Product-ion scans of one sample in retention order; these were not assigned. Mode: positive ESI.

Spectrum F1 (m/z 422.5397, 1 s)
M/Z,relative abundance
100.9926,67
112.9918,61
131.0024,581
149.0120,1000
167.0252,464
204.9686,61
248.9798,78
287.9467,68
289.9408,94
317.9927,59
331.9518,70
393.9718,103
413.9685,107
415.9660,81

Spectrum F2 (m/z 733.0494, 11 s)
M/Z,relative abundance
115.0367,90
131.0016,248
149.0118,441
167.0225,201
377.0174,373
397.0269,136
602.0238,134
622.0295,1000
623.0286,220
641.0063,76
644.0135,601

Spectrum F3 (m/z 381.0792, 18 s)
M/Z,relative abundance
116.0703,31
129.0319,39
133.0601,112
138.0564,28
144.1010,25
148.0469,32
156.0357,63
163.0459,42
165.0429,44
171.0421,80
175.0448,28
184.0463,26
185.0626,23
186.0680,23
193.0553,91
194.0690,140
195.0716,32
201.0818,27
202.0597,1000
204.0496,30
205.0583,41
208.9747,23
214.0350,41
223.0651,35
232.0472,45
239.0430,30
241.0775,36
381.0803,145

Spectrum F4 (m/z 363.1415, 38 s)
M/Z,relative abundance
86.0344,127
111.0522,32
113.0691,46
132.0827,30
141.0654,23
148.0413,23
150.0543,37
176.0722,64
177.0181,39
183.0170,26
193.0396,22
205.0985,25
209.0354,58
219.0759,21
231.0793,21
232.1065,84
233.0942,25
237.0259,68
255.0378,31
260.1021,235
261.1082,40
276.0964,23
278.1136,375
279.1173,49
304.0924,1000
305.0954,121
306.0975,25

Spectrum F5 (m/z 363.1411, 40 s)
M/Z,relative abundance
86.0340,87
113.0722,37
127.0846,29
150.0539,84
159.0006,37
177.0066,58
186.1096,31
187.0598,39
191.0220,48
209.0318,42
219.0189,47
219.0741,39
231.0728,29
232.1085,35
233.0920,48
237.0056,37
237.0290,129
249.0291,40
255.0481,46
260.1043,303
261.1060,53
265.1506,39
276.0963,47
278.1140,442
279.1164,58
304.0245,29
304.0920,1000
305.0968,160

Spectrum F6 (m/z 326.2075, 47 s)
M/Z,relative abundance
70.0660,247
86.0956,119
116.0708,270
126.0522,56
134.9736,44
139.0384,46
141.1011,69
151.9765,49
152.9829,57
163.9799,45
164.9837,187
169.0978,46
181.0974,44
183.1063,58
186.1221,92
195.0655,49
211.1441,86
213.1220,1000
214.1284,139
240.0578,42

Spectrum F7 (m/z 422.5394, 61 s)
M/Z,relative abundance
107.0481,309
131.0016,635
149.0128,1000
164.9825,124
167.0226,814
209.0792,122

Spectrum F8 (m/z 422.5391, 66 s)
M/Z,relative abundance
130.9997,939
149.0123,1000
159.0874,112
167.0217,529
176.0922,106

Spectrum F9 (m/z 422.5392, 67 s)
M/Z,relative abundance
131.0014,984
134.9981,174
149.0125,1000
167.0224,634
393.9703,201

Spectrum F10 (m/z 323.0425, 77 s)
M/Z,relative abundance
116.0697,39
116.9624,106
134.9732,81
146.9735,41
146.9944,31
148.9886,256
158.9715,41
159.0077,33
162.9891,57
164.9846,1000
165.9890,61
167.0228,33
176.9856,62
177.0190,118
187.0062,70
203.0323,43
205.0168,147
206.9928,69
213.1236,83
229.0167,29
231.0349,59
261.0385,111
263.0205,39

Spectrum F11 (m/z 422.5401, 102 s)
M/Z,relative abundance
107.0479,516
123.0437,192
131.0005,658
149.0112,1000
165.0518,150
167.0230,442
203.0223,349
209.0813,183
221.0343,424
239.0426,165
277.0622,264
329.0275,141

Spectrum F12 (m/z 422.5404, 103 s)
M/Z,relative abundance
131.0026,561
139.0378,265
149.0124,1000
165.0547,195
167.0201,515
203.0250,146
221.0346,376
277.0576,579
349.9645,141

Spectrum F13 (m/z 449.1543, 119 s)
M/Z,relative abundance
123.0452,103
124.0453,23
147.0436,60
153.0551,34
165.0539,1000
166.0589,77
195.0643,33
207.0652,51
289.0565,30
299.0885,28
317.1012,339
318.1030,71

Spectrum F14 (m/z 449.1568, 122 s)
M/Z,relative abundance
123.0425,206
147.0450,118
153.0522,65
163.0375,110
165.0546,1000
166.0575,150
195.0644,53
207.0621,85
245.0414,31
317.1015,413
318.1073,73

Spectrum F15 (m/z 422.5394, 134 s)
M/Z,relative abundance
98.9730,104
112.9904,105
131.0006,1000
149.0114,601
163.0388,428
164.0431,121
167.0235,446
213.1219,150
250.0399,100
310.1771,129
393.9700,173

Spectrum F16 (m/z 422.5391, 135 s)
M/Z,relative abundance
70.0670,156
123.0426,185
131.0014,742
134.9946,165
139.0398,168
149.0124,1000
153.0557,158
163.0410,305
167.0244,449
213.1259,203
277.0563,165
310.1742,269

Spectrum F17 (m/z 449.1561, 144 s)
M/Z,relative abundance
123.0430,206
147.0435,101
149.0593,25
153.0532,74
163.0367,30
165.0546,1000
166.0586,120
167.0219,24
177.0538,31
179.0710,40
186.1088,37
195.0667,22
207.0645,149
299.0940,35
317.1028,645
318.1058,146
319.1059,21

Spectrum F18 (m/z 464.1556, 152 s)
M/Z,relative abundance
123.0443,218
124.0479,28
130.0518,26
147.0455,68
149.0594,38
153.0530,52
165.0140,36
165.0537,1000
166.0574,134
193.0493,37
195.0647,25
202.1064,28
207.0650,85
299.0883,31
317.1022,560
318.1070,88

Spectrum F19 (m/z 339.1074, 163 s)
M/Z,relative abundance
86.0957,107
116.0700,84
119.0489,104
123.0452,20
131.0029,34
147.0438,1000
148.0473,74
149.0148,22
151.0083,28
164.9831,39
167.0665,25
177.0073,20
177.0533,28
195.0336,20
199.1822,68

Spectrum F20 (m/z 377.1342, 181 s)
M/Z,relative abundance
116.0689,104
119.0457,58
120.0820,126
123.0437,593
139.0381,1000
140.0428,113
147.0428,201
153.0557,71
156.0612,46
160.1317,42
165.0547,930
166.0582,107
167.0180,44
174.0780,44
177.0550,96
189.0545,56
195.0673,66
207.0634,281
208.0700,53
216.0869,146
233.1597,51
251.1420,75
273.0740,49
291.0856,243
292.0914,54
299.0914,50
317.0800,46
317.1021,58

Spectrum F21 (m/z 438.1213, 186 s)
M/Z,relative abundance
123.0432,130
147.0437,68
153.0541,28
165.0544,1000
166.0582,108
177.0543,26
195.0649,40
207.0650,57
317.1022,421
318.1060,75

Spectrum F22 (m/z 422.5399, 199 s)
M/Z,relative abundance
123.0445,190
123.1184,186
131.0004,783
149.0125,1000
165.0513,217
167.0241,843
184.1394,177
202.1085,288
215.0296,170
216.1303,215
257.1268,188

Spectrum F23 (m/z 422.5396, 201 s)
M/Z,relative abundance
98.9761,123
116.9843,110
119.0019,141
123.1157,198
131.0002,533
143.0982,116
145.0479,208
149.0128,1000
165.0547,177
167.0237,571
202.1081,458
393.9641,132

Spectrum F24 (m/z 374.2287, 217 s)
M/Z,relative abundance
107.0482,51
123.1169,43
131.0482,39
149.0121,52
195.0625,42
201.1235,65
202.1098,46
221.0724,43
223.0639,71
227.0760,41
239.0959,69
241.0747,551
242.0811,43
257.1061,53
259.0858,1000
260.0869,163
283.0894,93
301.0973,354
302.1012,61
319.1044,70

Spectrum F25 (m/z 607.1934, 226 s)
M/Z,relative abundance
123.0445,181
139.0376,75
147.0437,112
153.0535,205
156.0790,47
163.0380,64
165.0542,1000
166.0589,121
170.0973,197
177.0545,53
195.0637,63
207.0625,56
214.0859,91
229.1375,40
249.0829,33
273.1240,329
274.1229,84
283.0546,45
291.0846,46
297.0715,48
299.0919,91
300.0990,38
301.0701,45
313.0689,113
315.0867,51
317.1017,875
318.1057,252
435.1056,102

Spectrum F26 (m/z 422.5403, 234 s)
M/Z,relative abundance
120.0833,171
123.0420,665
131.0014,869
133.0644,304
139.0398,200
149.0108,895
151.0381,910
152.0409,193
153.0562,183
165.0536,197
167.0236,641
167.0702,231
179.0683,162
181.0560,212
193.0485,375
202.1071,149
207.0662,347
271.0939,301
283.0824,187
285.0759,389
303.0874,1000

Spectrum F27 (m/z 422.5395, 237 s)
M/Z,relative abundance
107.0497,233
121.0633,356
123.0422,281
131.0014,1000
133.0631,159
139.0359,141
149.0112,875
151.0381,563
153.0548,122
163.0361,131
165.0529,248
167.0231,668
181.0524,164
193.0510,204
207.0620,242
271.0969,332
285.0750,252
303.0861,797
331.9518,111
351.9547,122
393.9824,104

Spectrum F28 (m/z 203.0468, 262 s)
M/Z,relative abundance
95.0496,79
105.0471,67
107.0488,1000
108.0512,50
131.0018,80
133.0060,53
139.0049,65
149.0130,70
157.0155,83
178.9982,55
181.0153,50
188.9799,42
197.0111,45
201.0072,60

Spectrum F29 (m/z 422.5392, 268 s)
M/Z,relative abundance
100.9886,123
112.9924,186
119.0027,104
131.0011,1000
149.0120,901
167.0226,942
331.9488,184
353.9515,109
393.9730,152
415.9715,116

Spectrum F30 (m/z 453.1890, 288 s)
M/Z,relative abundance
149.0098,39
453.1897,1000

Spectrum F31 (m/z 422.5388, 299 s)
M/Z,relative abundance
98.9768,170
112.9888,132
119.0027,164
131.0016,878
137.0600,138
149.0122,1000
150.0138,80
167.0217,649
287.9490,97
393.9675,128

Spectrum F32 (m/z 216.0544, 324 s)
M/Z,relative abundance
107.0485,1000
108.0524,75
126.0902,52
131.0007,99
149.0131,141
183.0309,52

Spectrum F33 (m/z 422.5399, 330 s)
M/Z,relative abundance
98.9745,133
100.9924,92
112.9908,159
131.0018,1000
149.0123,953
167.0223,577
223.0466,93
267.9418,92
393.9631,118
415.9798,95

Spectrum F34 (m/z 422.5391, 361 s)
M/Z,relative abundance
100.9909,158
112.9903,162
125.9904,138
131.0009,1000
149.0116,686
167.0229,640
331.9528,121

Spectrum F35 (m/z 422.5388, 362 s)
M/Z,relative abundance
112.9911,184
119.0002,114
131.0019,1000
149.0114,985
150.0166,123
151.0075,120
167.0229,606
393.9727,111
413.9677,111

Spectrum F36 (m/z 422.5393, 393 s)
M/Z,relative abundance
112.9909,129
116.9889,104
131.0008,502
134.9935,230
149.0125,1000
167.0208,475
331.9516,102
377.0199,104
393.9702,159

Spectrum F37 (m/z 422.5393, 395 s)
M/Z,relative abundance
131.0006,551
149.0121,1000
167.0224,358
223.0491,92
393.9661,94

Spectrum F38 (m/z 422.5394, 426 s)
M/Z,relative abundance
98.9753,229
100.9899,140
131.0012,632
149.0115,1000
167.0222,794

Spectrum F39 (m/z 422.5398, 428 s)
M/Z,relative abundance
98.9760,309
131.0000,592
134.9965,177
149.0112,1000
167.0216,752
223.0501,266
393.9720,201

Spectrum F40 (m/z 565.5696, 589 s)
M/Z,relative abundance
135.0016,61
158.9632,46
184.8862,56
203.0518,47
281.2962,201
282.2798,1000
283.2858,249
284.2847,35
299.3055,343
300.3020,50
309.3299,116
310.3099,990
311.3145,244
312.3234,43
327.3381,307
328.3416,41
563.3671,30
565.5740,63

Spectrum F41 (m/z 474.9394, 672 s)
M/Z,relative abundance
129.9874,45
132.9865,156
135.0024,1000
158.9638,81
179.0296,67
226.9532,58
270.9816,104
296.9864,47
473.3447,82

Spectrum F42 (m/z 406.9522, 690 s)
M/Z,relative abundance
132.9867,105
135.0027,1000
184.9810,185
203.0589,63

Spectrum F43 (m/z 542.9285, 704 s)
M/Z,relative abundance
90.9758,80
129.9898,50
132.9877,126
135.0022,1000
158.9643,100
184.9806,69
268.9668,50
270.9780,173
271.9799,44

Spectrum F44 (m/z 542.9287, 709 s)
M/Z,relative abundance
90.9733,51
129.9870,58
132.9874,56
135.0024,1000
136.0088,57
158.9638,59
184.9797,149
202.9903,52
270.9716,124
296.9941,102
341.0145,43

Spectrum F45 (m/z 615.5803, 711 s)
M/Z,relative abundance
129.9868,37
135.0021,133
179.0306,32
184.9786,26
296.9931,35
615.5806,1000

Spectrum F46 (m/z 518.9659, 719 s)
M/Z,relative abundance
129.9888,67
132.9865,99
135.0029,1000
179.0276,191
180.0341,55
184.9780,70
270.9760,133
315.0021,139
517.3666,93

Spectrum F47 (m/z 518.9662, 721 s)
M/Z,relative abundance
135.0026,1000
136.0027,78
158.9662,80
179.0294,198
184.9809,101
247.0199,57
270.9756,51
314.9978,123
517.3641,133

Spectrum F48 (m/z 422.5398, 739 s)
M/Z,relative abundance
98.9760,130
112.9881,129
131.0007,726
134.9957,172
149.0115,1000
167.0219,470
292.9904,79
393.9689,128
413.9746,119
415.9687,93

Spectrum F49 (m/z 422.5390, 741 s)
M/Z,relative abundance
98.9774,136
100.9910,90
112.9912,151
119.0008,73
131.0009,919
149.0120,1000
151.0071,67
167.0235,481
245.9340,91
246.9235,68
247.9080,87
249.9108,76
277.9261,71
297.9117,75
311.9441,90
331.9539,143
393.9734,85
413.9848,85
415.9688,75

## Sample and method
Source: Malus domestica
Instrument: maXis
Strain: Granny
Material: apple cider
Keywords: apple cider
MassIVE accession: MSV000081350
